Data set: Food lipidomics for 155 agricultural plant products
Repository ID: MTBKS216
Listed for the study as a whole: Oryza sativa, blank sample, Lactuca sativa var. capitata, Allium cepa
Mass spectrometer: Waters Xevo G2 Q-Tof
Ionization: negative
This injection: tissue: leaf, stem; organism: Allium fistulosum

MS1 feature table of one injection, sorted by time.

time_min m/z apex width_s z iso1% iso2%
7.25 195.8139 5.1e2 2 - - -
7.25 159.9744 3.9e2 2 - - -
7.25 101.9330 2.1e2 6 - - -
7.26 322.7172 7.2e2 1 - - -
7.26 693.4535 4.9e2 2 - - -
7.26 1062.8706 2.2e2 1 - - -
7.26 771.3783 2.2e2 2 - - -
7.26 134.8968 1.8e2 3 - - -
7.26 818.5943 3.7e2 2 - - -
7.26 819.6077 2.0e2 2 - - -
7.27 1449.9803 6.2e2 6 - - -
7.27 789.3961 1.9e2 2 - - -
7.28 123.0546 6.6e2 2 - - -
7.28 282.9185 3.9e2 2 - - -
7.28 534.5280 5.5e2 2 - - -
7.28 142.8888 2.6e2 2 - - -
7.28 768.4096 1.9e2 3 - - -
7.29 182.8383 2.8e2 2 - - -
7.29 1188.8128 1.9e2 2 - - -
7.29 672.4612 3.2e2 2 - - -
7.30 1449.9591 5.4e2 2 - - -
7.30 1187.8447 2.8e2 2 - - -
7.30 1090.8655 6.4e2 6 - - -
7.30 697.4802 4.6e2 4 - - -
7.30 605.5843 4.3e2 3 - - -
7.31 144.8814 7.7e2 3 - - -
7.31 134.8915 2.5e2 1 - - -
7.31 606.5957 2.0e2 5 - - -
7.31 802.5417 3.6e2 2 - - -
7.31 320.7144 4.6e2 3 - - -
7.31 293.1701 2.4e2 2 - - -
7.32 101.9334 2.8e2 6 - - -
7.33 197.8096 5.7e2 4 - - -
7.33 724.6723 3.3e2 2 - - -
7.33 870.6175 2.8e2 3 - - -
7.33 219.8437 4.5e2 6 - - -
7.33 102.9304 3.1e2 2 - - -
7.34 124.0517 2.2e2 6 - - -
7.34 485.2815 2.8e2 2 - - -
7.35 695.4714 6.9e2 2 - - -
7.35 507.5192 3.7e2 2 - - -
7.35 322.7083 3.4e2 3 - - -
7.35 937.5400 3.1e2 4 - - -
7.36 1449.9817 4.2e2 3 - - -
7.36 134.0374 2.6e2 3 - - -
7.36 127.0503 2.4e2 3 - - -
7.36 938.5442 2.0e2 2 - - -
7.37 507.5118 3.3e2 1 - - -
7.37 673.4701 2.7e2 3 - - -
7.37 1423.9811 2.6e2 2 - - -
7.37 1451.9946 3.1e2 2 - - -
7.37 696.4586 2.8e2 2 - - -
7.37 699.4955 2.4e2 2 - - -
7.38 320.7219 6.7e2 3 - - -
7.38 670.4561 4.3e2 4 - - -
7.38 1448.9788 4.0e2 2 - - -
7.38 694.4623 3.8e2 3 - - -
7.38 150.0665 3.9e2 2 - - -
7.39 672.4609 4.1e2 3 - - -
7.39 1076.8525 2.4e2 2 - - -
7.39 255.8254 2.2e2 3 - - -
7.39 142.8828 4.3e2 3 - - -
7.39 322.7154 3.8e2 2 - - -
7.39 951.5118 2.4e2 3 - - -
7.39 793.4209 2.4e2 1 - - -
7.39 324.7144 1.8e2 2 - - -
7.39 153.8693 5.4e2 2 - - -
7.39 1450.9874 4.3e2 5 - - -
7.39 698.4744 2.4e2 4 - - -
7.39 1076.8684 2.3e2 2 - - -
7.40 671.4652 7.3e2 2 - - -
7.40 199.8070 4.2e2 2 - - -
7.42 769.3790 3.8e2 3 - - -
7.42 1064.8671 2.8e2 2 - - -
7.42 694.4500 2.2e2 2 - - -
7.42 1065.8664 5.2e2 2 - - -
7.43 631.6054 7.6e2 4 1 57 -
7.43 691.4321 4.7e2 5 - - -
7.43 793.4440 3.6e2 2 - - -
7.43 559.5433 3.1e2 2 - - -
7.43 673.4700 4.1e2 3 - - -
7.43 159.9753 3.2e2 4 - - -
7.44 670.4473 5.1e2 3 - - -
7.44 698.4798 3.0e2 2 - - -
7.44 187.9423 2.3e2 5 - - -
7.44 673.4874 2.0e2 3 - - -
7.44 1449.9894 5.8e2 1 - - -
7.44 696.4716 3.9e2 2 - - -
7.44 199.8096 3.9e2 1 - - -
7.44 732.5650 3.0e2 3 - - -
7.44 144.8816 4.9e2 2 - - -
7.44 830.5587 3.8e2 1 - - -
7.45 485.2895 3.3e2 2 - - -
7.45 1088.8900 3.0e2 2 - - -
7.45 756.4409 2.4e2 1 - - -
7.46 671.5900 5.5e2 3 - - -
7.46 123.0590 4.5e2 2 - - -
7.46 1446.9634 2.2e2 3 - - -
7.46 937.5259 5.7e2 2 1 46 -
7.46 257.8223 2.8e2 1 - - -
7.46 219.8459 5.0e2 2 - - -
7.46 1065.8430 2.9e2 3 1 44 -
7.47 673.4917 2.0e2 2 - - -
7.47 142.8848 3.9e2 3 - - -
7.48 671.4698 6.5e2 2 - - -
7.48 695.4623 6.1e2 12 - - -
7.48 976.8285 3.9e2 1 - - -
7.48 693.4462 5.5e2 8 - - -
7.48 106.0409 4.2e2 3 - - -
7.48 201.9577 2.3e2 1 - - -
7.48 120.0572 2.3e2 1 - - -
7.48 696.4842 2.0e2 3 - - -
7.49 1091.8627 4.5e2 1 - - -
7.49 627.5630 2.6e2 2 - - -
7.49 699.4855 1.9e2 2 - - -
7.49 671.5877 4.2e2 1 - - -
7.49 697.4788 4.0e2 1 - - -
7.49 257.8171 2.3e2 3 - - -
7.49 754.4301 1.8e2 3 - - -
7.50 671.4598 5.5e2 1 - - -
7.50 199.8053 5.6e2 5 - - -
7.51 485.2895 2.7e2 2 - - -
7.51 990.8030 2.5e2 2 - - -
7.51 1449.9494 1.8e2 2 - - -
7.52 627.5683 3.8e2 1 - - -
7.52 937.5288 2.6e2 2 - - -
7.52 162.8382 2.2e2 2 - - -
7.52 1189.8432 2.0e2 2 - - -
7.52 144.8821 4.1e2 3 - - -
7.52 124.0558 2.1e2 2 - - -
7.52 944.7707 7.3e2 4 1 37 -
7.52 691.4379 6.0e2 2 - - -
7.52 123.0548 3.5e2 2 - - -
7.52 934.7319 2.3e2 3 - - -
7.53 671.4675 6.6e2 2 1 46 -
7.53 976.8186 4.6e2 3 - - -
7.54 219.8468 6.0e2 5 - - -
7.54 933.7203 4.2e2 5 - - -
7.54 1447.9454 3.9e2 2 - - -
7.54 1449.9686 3.7e2 3 - - -
7.54 142.8861 3.8e2 2 - - -
7.54 195.8111 7.8e2 7 - - -
7.55 123.0577 4.6e2 2 - - -
7.55 106.0412 2.2e2 2 - - -
7.55 182.8377 5.4e2 2 - - -
7.55 1011.7864 1.9e2 3 - - -
7.56 935.7421 3.6e2 2 - - -
7.56 101.9378 3.3e2 2 - - -
7.56 1189.8521 2.8e2 2 - - -
7.56 199.8107 4.3e2 3 - - -
7.56 698.4772 1.9e2 2 - - -
7.57 320.7179 3.0e2 3 - - -
7.57 696.4663 2.3e2 2 - - -
7.57 945.7580 1.8e2 3 - - -
7.57 322.7167 6.5e2 2 - - -
7.57 1021.8157 4.0e2 1 - - -
7.57 938.5564 2.8e2 3 - - -
7.57 226.9015 1.9e2 3 - - -
7.58 937.5334 3.8e2 2 - - -
7.58 255.8219 2.5e2 6 - - -
7.58 138.0197 2.4e2 3 - - -
7.58 169.8765 1.9e2 2 - - -
7.58 1447.9721 5.5e2 6 - - -
7.58 974.8072 4.1e2 3 - - -
7.58 157.9296 3.9e2 2 - - -
7.59 977.8208 2.2e2 5 - - -
7.59 219.8437 5.9e2 4 - - -
7.59 672.4683 4.7e2 7 - - -
7.59 691.4315 3.6e2 4 1 52 -
7.59 694.4552 2.5e2 3 - - -
7.59 137.0084 2.4e2 3 - - -
7.60 101.9333 4.5e2 2 - - -
7.61 197.8085 7.2e2 3 - - -
7.61 322.7108 6.5e2 2 - - -
7.61 750.6959 3.1e2 3 - - -
7.61 1021.8383 2.9e2 2 - - -
7.61 695.4608 6.0e2 3 - - -
7.61 693.4400 4.8e2 5 - - -
7.61 1445.9629 2.0e2 2 - - -
7.61 142.8830 4.5e2 3 - - -
7.61 937.5214 2.4e2 2 - - -
7.62 1450.9666 3.9e2 3 - - -
7.62 938.5329 2.4e2 3 - - -
7.63 976.8200 5.9e2 6 - - -
7.63 1116.8945 4.1e2 1 - - -
7.63 1449.9799 2.7e2 2 - - -
7.64 695.4718 6.2e2 2 - - -
7.64 199.8083 3.5e2 2 - - -
7.64 952.5220 3.1e2 2 - - -
7.64 320.7192 2.9e2 3 - - -
7.65 142.8805 3.3e2 3 - - -
7.65 1448.9674 2.2e2 4 - - -
7.65 672.4830 3.1e2 1 - - -
7.65 134.0372 2.2e2 5 - - -
7.66 693.4548 5.6e2 5 - - -
7.66 696.4488 3.2e2 2 - - -
7.66 221.8434 4.9e2 3 - - -
7.66 101.9322 2.6e2 3 - - -
7.66 673.4722 2.4e2 1 - - -
7.66 694.4427 1.8e2 3 - - -
7.67 162.8375 1.8e2 3 - - -
7.67 1448.9761 2.0e2 3 - - -
7.68 144.8806 4.9e2 4 - - -
7.68 136.0527 1.8e2 4 - - -
7.69 694.4601 2.8e2 5 - - -
7.70 1447.9734 2.3e2 3 - - -
7.70 159.9795 2.0e2 3 - - -
7.70 182.8406 3.3e2 2 - - -
7.71 226.8950 1.9e2 3 - - -
7.71 320.7148 3.1e2 6 - - -
7.71 146.8819 1.8e2 3 - - -
7.72 1104.8868 2.4e2 2 - - -
7.72 324.7132 1.9e2 4 - - -
7.72 123.0549 1.9e2 4 - - -
7.73 670.4447 4.6e2 2 - - -
7.73 199.8078 4.0e2 1 - - -
7.73 958.7821 3.8e2 2 - - -
7.74 695.4702 6.4e2 3 - - -
7.74 697.4884 3.6e2 3 - - -
7.74 137.0330 3.0e2 3 - - -
7.74 802.5658 2.5e2 3 - - -
7.74 162.8423 2.5e2 2 - - -
7.74 187.9453 2.1e2 3 - - -
7.74 1104.8853 2.6e2 2 - - -
7.75 124.0520 2.4e2 2 - - -
7.75 957.7759 5.4e2 5 - - -
7.75 959.7592 2.8e2 2 - - -
7.76 691.4355 3.0e2 4 - - -
7.76 693.4465 5.6e2 2 - - -
7.76 947.7520 3.6e2 1 - - -
7.76 125.0344 1.8e2 4 - - -
7.77 199.8048 5.5e2 9 - - -
7.77 142.8826 2.5e2 2 - - -
7.77 938.5295 3.2e2 2 - - -
7.78 695.4617 6.6e2 2 - - -
7.78 670.4507 4.2e2 2 - - -
7.78 226.8987 2.4e2 1 - - -
7.78 123.0578 2.0e2 2 - - -
7.78 789.3958 1.8e2 2 - - -
7.78 221.8436 4.1e2 3 - - -
7.78 106.0435 3.4e2 1 - - -
7.79 562.5612 8.2e2 6 1 37 -
7.79 976.8333 6.0e2 1 - - -
7.79 977.8090 3.2e2 3 - - -
7.79 696.4801 2.4e2 2 - - -
7.79 121.0419 2.0e2 2 - - -
7.79 693.4559 5.2e2 3 - - -
7.80 752.7118 3.4e2 5 1 69 -
7.80 1093.9012 3.2e2 7 - - -
7.81 157.9304 4.6e2 2 - - -
7.81 697.4810 3.7e2 3 - - -
7.83 747.6055 7.2e2 4 - - -
7.83 696.4658 3.2e2 3 - - -
7.83 795.6048 1.8e2 4 - - -
7.84 219.8474 6.8e2 3 - - -
7.84 257.8179 3.2e2 4 - - -
7.84 106.0396 2.1e2 6 - - -
7.84 870.6116 1.9e2 3 - - -
7.85 937.5363 3.5e2 5 - - -
7.85 144.8774 2.8e2 5 - - -
7.85 322.7103 2.4e2 4 - - -
7.86 670.4504 4.1e2 5 - - -
7.87 951.5109 2.3e2 6 - - -
7.87 239.0661 2.3e2 5 - - -
7.87 182.8352 2.1e2 6 - - -
7.88 136.0516 2.2e2 5 - - -
7.89 692.4314 1.8e2 2 - - -
7.90 219.8444 4.2e2 4 - - -
7.90 221.8377 2.6e2 4 - - -
7.90 124.0529 2.4e2 6 - - -
7.90 169.8769 1.9e2 3 - - -
7.91 115.9209 2.3e2 3 - - -
7.91 182.8389 2.0e2 2 - - -
7.91 138.0177 1.9e2 2 - - -
7.92 187.9375 2.3e2 3 - - -
7.92 255.8213 2.1e2 9 - - -
7.92 697.4815 2.4e2 2 - - -
7.92 142.8829 2.4e2 4 - - -
7.93 693.4402 4.9e2 3 - - -
7.93 221.8439 4.1e2 2 - - -
7.93 750.6255 4.0e2 1 - - -
7.93 219.8483 7.1e2 3 - - -
7.93 697.4685 6.2e2 2 - - -
7.94 695.4678 6.5e2 6 - - -
7.94 322.7161 5.6e2 3 - - -
7.95 195.8085 6.0e2 1 - - -
7.95 1120.9249 2.6e2 3 - - -
7.95 197.8095 7.7e2 6 - - -
7.95 961.7649 7.5e2 3 - - -
7.95 670.4433 6.9e2 2 - - -
7.95 672.4656 3.4e2 2 - - -
7.95 106.0426 2.4e2 4 - - -
7.96 694.4556 2.9e2 2 - - -
7.96 136.0516 2.9e2 2 - - -
7.96 769.3821 2.7e2 2 - - -
7.96 988.7768 2.6e2 2 1 93 -
7.96 754.4298 2.6e2 2 - - -
7.96 123.0576 2.3e2 2 - - -
7.96 199.8057 4.3e2 8 - - -
7.96 759.4458 2.9e2 2 - - -
7.97 961.7534 6.0e2 4 - - -
7.97 870.6197 4.3e2 2 - - -
7.97 963.7628 3.4e2 2 - - -
7.97 139.0058 5.1e2 2 - - -
7.97 1120.9136 2.1e2 1 - - -
7.98 693.4432 4.2e2 2 - - -
7.98 144.8825 4.1e2 7 - - -
7.98 221.8334 3.0e2 2 - - -
7.98 962.7589 2.7e2 2 - - -
7.98 320.7180 5.3e2 2 - - -
7.98 226.8984 2.4e2 2 - - -
7.98 231.9303 2.2e2 2 - - -
7.99 124.0503 2.8e2 2 - - -
7.99 181.9349 2.0e2 2 - - -
7.99 432.6206 1.9e2 2 - - -
7.99 322.7205 4.6e2 3 - - -
7.99 1118.9052 4.1e2 1 - - -
8.00 195.8088 7.1e2 2 - - -
8.00 964.7490 3.2e2 2 - - -
8.00 200.8526 2.8e2 3 - - -
8.01 748.6297 3.6e2 2 - - -
8.01 695.4739 4.9e2 2 - - -
8.01 124.0572 2.3e2 2 - - -
8.01 673.4728 1.9e2 4 - - -
8.01 575.5754 1.8e2 2 - - -
8.02 106.0411 4.2e2 1 - - -
8.02 142.8796 4.4e2 2 - - -
8.02 219.8411 3.3e2 2 - - -
8.02 748.6009 4.0e2 2 - - -
8.03 127.0507 2.5e2 2 - - -
8.04 672.4600 4.0e2 2 - - -
8.04 696.4672 3.8e2 3 - - -
8.05 187.9413 5.4e2 2 - - -
8.05 320.7188 4.3e2 4 - - -
8.05 139.0072 2.0e2 3 - - -
8.05 693.4506 6.2e2 2 - - -
8.05 1118.8943 3.3e2 1 - - -
8.05 937.5402 1.8e2 1 - - -
8.06 138.0310 1.9e2 2 - - -
8.07 697.4837 3.8e2 3 - - -
8.07 951.4926 5.4e2 1 - - -
8.07 255.8202 3.4e2 1 - - -
8.07 221.8433 2.9e2 2 - - -
8.07 127.0504 2.6e2 2 - - -
8.08 144.8815 4.9e2 4 - - -
8.08 199.8073 2.9e2 2 - - -
8.08 182.8378 2.3e2 3 - - -
8.08 670.4532 6.0e2 4 - - -
8.08 141.0660 2.0e2 2 - - -
8.08 694.4491 1.8e2 3 - - -
8.09 810.7143 3.1e2 2 - - -
8.09 673.4807 2.5e2 2 - - -
8.09 120.0540 2.6e2 2 - - -
8.10 485.2821 2.9e2 2 - - -
8.10 124.0520 2.2e2 5 - - -
8.10 691.4378 4.0e2 3 - - -
8.10 672.4643 2.6e2 3 - - -
8.10 939.5295 2.5e2 2 - - -
8.11 157.9314 7.2e2 2 - - -
8.11 951.5063 4.3e2 2 - - -
8.11 692.4296 3.2e2 3 - - -
8.11 938.5426 2.9e2 3 - - -
8.12 695.4625 8.0e2 6 - - -
8.12 324.7066 3.6e2 2 - - -
8.13 144.8778 3.0e2 3 - - -
8.13 671.4687 7.6e2 5 - - -
8.15 320.7127 2.9e2 3 - - -
8.15 1120.9207 2.8e2 2 - - -
8.15 124.0484 3.1e2 2 - - -
8.16 697.4766 4.2e2 2 - - -
8.16 182.8366 4.0e2 2 - - -
8.16 199.8070 3.2e2 3 - - -
8.16 672.4610 2.9e2 3 - - -
8.17 286.7586 3.5e2 1 - - -
8.17 691.4287 4.0e2 8 - - -
8.18 106.0399 2.6e2 2 - - -
8.18 1120.9552 1.9e2 2 - - -
8.18 169.8759 2.5e2 3 - - -
8.18 110.0364 2.1e2 2 - - -
8.18 693.4531 5.1e2 3 - - -
8.18 696.4639 3.6e2 6 - - -
8.19 320.7216 4.3e2 1 - - -
8.19 1447.9774 2.3e2 1 - - -
8.19 324.7116 2.3e2 5 - - -
8.20 197.8075 7.5e2 11 - - -
8.20 322.7148 4.8e2 2 - - -
8.20 123.0551 4.2e2 2 - - -
8.20 101.9336 2.7e2 2 - - -
8.21 219.8457 4.1e2 2 - - -
8.21 673.4808 2.8e2 4 - - -
8.21 219.9505 2.3e2 1 - - -
8.21 221.8482 2.0e2 3 - - -
8.21 148.0538 3.5e2 2 - - -
8.21 670.4604 3.2e2 4 - - -
8.22 691.4385 4.3e2 3 - - -
8.22 692.4317 2.4e2 2 - - -
8.22 127.0520 1.8e2 3 - - -
8.22 697.4772 5.2e2 5 - - -
8.23 106.0401 3.5e2 5 - - -
8.23 694.4418 3.0e2 2 - - -
